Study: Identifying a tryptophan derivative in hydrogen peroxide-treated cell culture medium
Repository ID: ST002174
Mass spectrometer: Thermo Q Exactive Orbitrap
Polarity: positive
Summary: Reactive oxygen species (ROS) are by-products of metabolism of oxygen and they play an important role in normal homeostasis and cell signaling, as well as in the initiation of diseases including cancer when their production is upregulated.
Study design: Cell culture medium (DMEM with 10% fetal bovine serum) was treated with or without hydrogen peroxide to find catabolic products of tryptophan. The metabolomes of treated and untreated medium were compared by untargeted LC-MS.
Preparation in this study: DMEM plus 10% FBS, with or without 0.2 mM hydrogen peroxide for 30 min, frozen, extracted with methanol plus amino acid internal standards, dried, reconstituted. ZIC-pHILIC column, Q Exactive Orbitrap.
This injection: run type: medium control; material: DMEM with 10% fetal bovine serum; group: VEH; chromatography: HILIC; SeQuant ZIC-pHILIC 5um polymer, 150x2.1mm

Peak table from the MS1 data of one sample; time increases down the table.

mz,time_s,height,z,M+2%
188.127,436,1.5e5,1,-
135.117,436,3.8e4,-,-
120.044,436,3.4e4,-,-
125.038,436,2.8e4,-,-
293.127,436,2.7e4,-,-
139.088,437,2.2e5,-,-
246.095,437,1.8e5,-,-
144.102,437,1.0e5,-,-
329.141,437,5.8e4,-,-
342.169,437,5.2e4,-,-
156.076,437,4.0e4,-,-
432.237,437,3.8e4,-,-
350.206,437,3.3e4,-,-
161.101,437,3.2e4,-,-
147.984,437,3.1e4,-,-
176.065,438,3.0e5,1,-
132.185,438,9.9e4,3,-
140.125,438,7.2e4,-,-
183.082,438,6.2e4,-,-
236.124,438,5.7e4,-,-
132.212,438,5.3e4,-,-
416.259,438,4.0e4,-,-
226.179,438,3.8e4,-,-
285.216,438,3.3e4,-,-
359.102,438,2.9e4,-,-
134.102,438,2.9e4,-,-
364.151,438,2.8e4,-,-
349.186,438,2.7e4,-,-
139.148,440,2.4e5,-,-
212.149,440,1.7e5,-,-
194.084,440,1.2e5,-,-
285.177,440,6.5e4,-,-
132.524,440,3.8e4,-,-
387.152,440,3.5e4,-,-
461.628,440,3.2e4,-,-
279.254,440,3.0e4,-,-
231.073,441,2.8e5,1,-
132.184,441,2.4e5,-,-
212.038,441,1.9e5,-,-
178.107,441,1.2e5,-,-
214.098,441,1.0e5,-,-
92.094,441,1.0e5,-,-
86.140,441,5.9e4,-,-
215.094,441,5.3e4,-,-
146.060,441,5.0e4,-,-
467.187,441,3.9e4,-,-
131.682,441,3.8e4,-,-
336.158,441,3.3e4,-,-
124.041,441,3.1e4,-,-
129.066,441,3.1e4,-,-
344.192,441,3.0e4,-,-
600.282,441,2.9e4,-,-
226.196,441,2.6e4,-,-
131.685,441,2.6e4,-,-
192.065,442,3.0e5,1,-
132.019,442,2.6e5,-,-
134.108,442,1.6e5,-,-
154.083,442,1.3e5,-,-
141.123,442,7.7e4,-,-
263.196,442,6.7e4,-,-
86.053,442,6.4e4,-,-
355.208,442,5.6e4,-,-
408.222,442,4.9e4,-,-
326.191,442,3.5e4,-,-
270.213,442,3.4e4,-,-
904.797,442,2.9e4,-,-
133.843,442,2.6e4,-,-
94.066,444,1.5e5,-,-
136.075,444,1.3e5,-,-
180.145,444,9.1e4,-,-
179.030,444,4.6e4,-,-
120.045,444,3.2e4,-,-
253.055,444,3.0e4,-,-
86.111,445,3.4e5,-,-
139.149,445,3.3e5,-,-
139.090,445,2.0e5,-,-
212.151,445,1.8e5,-,-
92.127,445,9.7e4,-,-
259.103,445,7.7e4,-,-
370.232,445,7.1e4,-,-
92.095,445,5.6e4,-,-
266.160,445,4.8e4,-,-
469.276,445,4.6e4,-,-
135.109,445,3.7e4,-,-
620.290,445,3.3e4,-,-
279.092,445,2.9e4,-,-
206.129,446,1.1e5,-,-
76.076,446,6.5e4,-,-
137.071,446,4.0e4,-,-
466.227,446,3.4e4,-,-
760.583,446,3.2e4,-,-
228.122,446,3.2e4,-,-
186.185,446,2.9e4,-,-
141.066,446,2.9e4,-,-
121.072,446,2.7e4,-,-
288.142,446,2.7e4,-,-
135.095,448,9.3e4,-,-
204.175,448,4.3e4,-,-
217.068,448,4.1e4,-,-
171.076,448,3.5e4,-,-
145.013,448,3.0e4,-,-
200.183,448,2.8e4,-,-
320.242,448,2.8e4,-,-
102.067,449,8.7e4,-,-
146.081,449,4.5e4,-,-
195.098,449,4.5e4,-,-
312.110,449,4.3e4,-,-
204.071,449,3.5e4,-,-
144.065,449,3.1e4,-,-
133.060,450,1.3e5,-,-
318.124,450,3.9e4,-,-
308.046,450,3.6e4,-,-
176.093,452,3.0e5,-,-
240.206,452,9.7e4,-,-
166.974,452,4.4e4,-,-
164.091,452,4.3e4,-,-
157.048,452,4.2e4,-,-
264.007,452,4.2e4,-,-
167.209,452,3.9e4,-,-
396.915,452,3.0e4,-,-
162.076,453,2.7e5,-,-
134.063,453,2.2e5,-,-
237.086,453,1.8e5,1,-
136.063,453,1.7e5,-,-
189.074,453,1.3e5,-,-
164.082,453,8.9e4,-,-
84.045,453,6.2e4,-,-
183.185,453,3.7e4,-,-
141.051,453,3.3e4,-,-
125.038,453,2.8e4,-,-
123.941,453,2.8e4,-,-
150.066,454,3.1e5,-,-
168.096,454,9.7e4,-,-
444.403,454,3.5e4,-,-
435.172,454,3.5e4,-,-
376.046,454,3.1e4,-,-
159.027,454,2.9e4,-,-
184.002,454,2.8e4,-,-
74.109,454,2.7e4,-,-
163.079,455,1.0e5,-,-
89.055,455,5.3e4,-,-
149.082,455,4.4e4,-,-
277.921,455,3.1e4,-,-
216.097,455,2.9e4,-,-
167.132,457,1.7e5,-,-
209.051,457,3.0e4,-,-
211.056,458,4.2e4,-,-
107.967,459,2.8e5,-,-
167.053,459,1.5e5,-,-
200.048,459,1.3e5,-,-
212.149,459,1.1e5,-,-
319.053,459,8.1e4,-,-
225.029,459,6.2e4,-,-
127.061,459,6.2e4,-,-
137.016,459,5.5e4,-,-
216.085,459,5.2e4,-,-
74.087,459,4.4e4,-,-
148.993,459,3.9e4,-,-
131.682,459,3.1e4,-,-
274.070,459,2.8e4,-,-
306.165,459,2.7e4,-,-
106.087,460,3.4e5,-,-
400.182,460,1.8e5,1,-
112.051,460,1.4e5,-,-
265.063,460,7.9e4,-,-
332.095,460,6.7e4,-,-
192.944,460,5.8e4,-,-
138.043,460,4.9e4,-,-
196.110,460,4.8e4,-,-
407.198,460,4.7e4,-,-
404.031,460,4.5e4,-,-
175.071,460,3.7e4,-,-
145.133,460,3.7e4,-,-
151.096,460,2.8e4,-,-
74.109,460,2.7e4,-,-
140.125,462,6.3e4,-,-
258.093,462,2.8e4,-,-
210.079,463,1.7e5,-,-
204.055,463,7.4e4,-,-
130.086,463,4.8e4,-,-
251.123,463,4.2e4,-,-
87.103,463,4.1e4,-,-
227.053,463,4.1e4,-,-
131.918,463,3.8e4,-,-
276.067,463,2.9e4,-,-
115.061,464,7.5e4,-,-
118.064,464,6.2e4,-,-
325.197,464,5.7e4,-,-
217.096,464,4.2e4,-,-
237.106,464,3.2e4,-,-
353.429,464,2.8e4,-,-
221.034,464,2.8e4,-,-
154.083,465,1.3e5,-,-
74.087,465,1.0e5,-,-
263.196,465,7.7e4,-,-
177.077,465,6.0e4,-,-
342.169,465,4.1e4,-,-
628.325,465,3.5e4,-,-
904.777,465,2.9e4,-,-
292.195,465,2.8e4,-,-
